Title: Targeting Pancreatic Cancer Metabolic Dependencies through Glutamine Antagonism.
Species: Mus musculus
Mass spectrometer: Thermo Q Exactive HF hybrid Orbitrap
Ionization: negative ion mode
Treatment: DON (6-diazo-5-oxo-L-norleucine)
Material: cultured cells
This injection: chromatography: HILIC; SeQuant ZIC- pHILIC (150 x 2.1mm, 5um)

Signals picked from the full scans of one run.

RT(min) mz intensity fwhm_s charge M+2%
10.84 131.0336 7.5e4 14 - -
10.84 160.8405 6.8e4 10 - -
10.84 122.0472 6.4e4 8 - -
10.84 145.0491 6.3e4 24 - -
10.84 78.1072 6.2e4 21 - -
10.84 607.1314 5.2e4 10 - -
10.84 78.0847 5.1e4 22 - -
10.84 132.8386 4.7e4 49 - -
10.84 78.1084 4.2e4 12 - -
10.84 350.0295 4.1e4 17 - -
10.84 609.1275 3.9e4 10 - -
10.84 260.9790 3.7e4 8 - -
10.84 241.2162 3.7e4 10 - -
10.84 78.1183 3.6e4 31 - -
10.84 298.0273 3.6e4 12 - -
10.84 311.0367 3.3e4 7 - -
10.84 293.9768 3.1e4 11 - -
10.84 88.0027 3.0e4 20 - -
10.84 129.0542 2.9e4 63 - -
10.84 126.0294 2.8e4 17 - -
10.88 102.0182 1.6e5 22 - -
10.88 117.0180 9.7e4 14 - -
10.88 142.0244 9.1e4 28 - -
10.88 170.9657 9.0e4 16 - -
10.88 122.0019 8.6e4 11 - -
10.88 160.8413 7.6e4 12 - -
10.88 136.8903 7.5e4 32 - -
10.88 187.0602 7.3e4 10 - -
10.88 303.2320 7.3e4 31 1 -
10.88 279.2321 6.5e4 76 1 -
10.88 488.0919 5.7e4 19 - -
10.88 78.0963 5.3e4 16 - -
10.88 417.1781 5.1e4 15 - -
10.88 159.0655 5.1e4 15 - -
10.88 161.0448 4.5e4 12 - -
10.88 181.0274 4.3e4 23 - -
10.88 138.8588 4.2e4 39 - -
10.88 173.0806 3.6e4 16 - -
10.88 78.0826 3.6e4 14 - -
10.88 168.0417 3.5e4 13 - -
10.88 187.0967 3.5e4 19 - -
10.88 135.0283 3.3e4 17 - -
10.88 98.0232 3.3e4 44 - -
10.88 297.2423 3.2e4 33 - -
10.88 105.0178 3.2e4 20 - -
10.88 176.0556 3.1e4 35 - -
10.88 154.8679 3.0e4 8 - -
10.88 806.2742 3.0e4 10 - -
10.88 122.0295 2.9e4 16 - -
10.88 156.0653 2.8e4 16 - -
10.88 171.0650 2.6e4 25 - -
10.91 165.0394 1.8e5 10 - -
10.91 367.1041 1.3e5 10 1 -
10.91 214.9738 1.3e5 24 - -
10.91 479.1155 1.3e5 35 - -
10.91 226.0476 1.1e5 15 - -
10.91 169.8334 8.2e4 11 - -
10.91 94.9960 7.6e4 19 - -
10.91 307.0596 6.5e4 10 - -
10.91 383.0986 6.1e4 10 - -
10.91 152.9943 6.0e4 15 - -
10.91 391.0914 6.0e4 16 - -
10.91 124.9996 4.9e4 13 - -
10.91 140.0704 4.6e4 32 - -
10.91 181.0259 4.5e4 13 - -
10.91 307.2633 4.0e4 43 - -
10.91 167.0100 4.0e4 9 - -
10.91 159.0647 3.7e4 24 - -
10.91 185.0806 3.7e4 17 - -
10.91 366.1077 3.5e4 10 - -
10.91 171.8304 3.3e4 8 - -
10.91 78.1008 3.2e4 19 - -
10.91 318.1978 3.2e4 8 - -
10.91 78.1028 3.1e4 12 - -
10.91 122.0337 3.0e4 13 - -
10.91 164.8355 2.9e4 8 - -
10.91 293.1747 2.8e4 25 - -
10.91 122.0391 2.8e4 15 - -
10.91 197.0711 2.7e4 7 - -
10.91 255.3059 2.6e4 27 - -
10.91 281.3333 2.6e4 26 - -
10.93 118.0727 1.6e5 13 - -
10.93 154.0954 1.3e5 13 - -
10.93 197.8067 9.9e4 10 - -
10.93 122.0225 9.3e4 8 - -
10.93 162.0748 7.8e4 17 - -
10.93 152.9951 6.1e4 13 - -
10.93 241.0710 5.9e4 13 - -
10.93 309.2789 5.9e4 43 - -
10.93 305.2477 5.3e4 25 - -
10.93 157.1221 5.0e4 19 - -
10.93 121.9996 4.6e4 13 - -
10.93 199.8039 4.3e4 12 - -
10.93 481.1124 4.0e4 28 - -
10.93 78.0941 3.9e4 9 - -
10.93 428.1081 3.8e4 7 - -
10.93 306.0990 3.7e4 12 - -
10.93 254.2198 3.6e4 32 - -
10.93 806.5883 3.5e4 37 - -
10.93 322.0941 2.8e4 8 - -
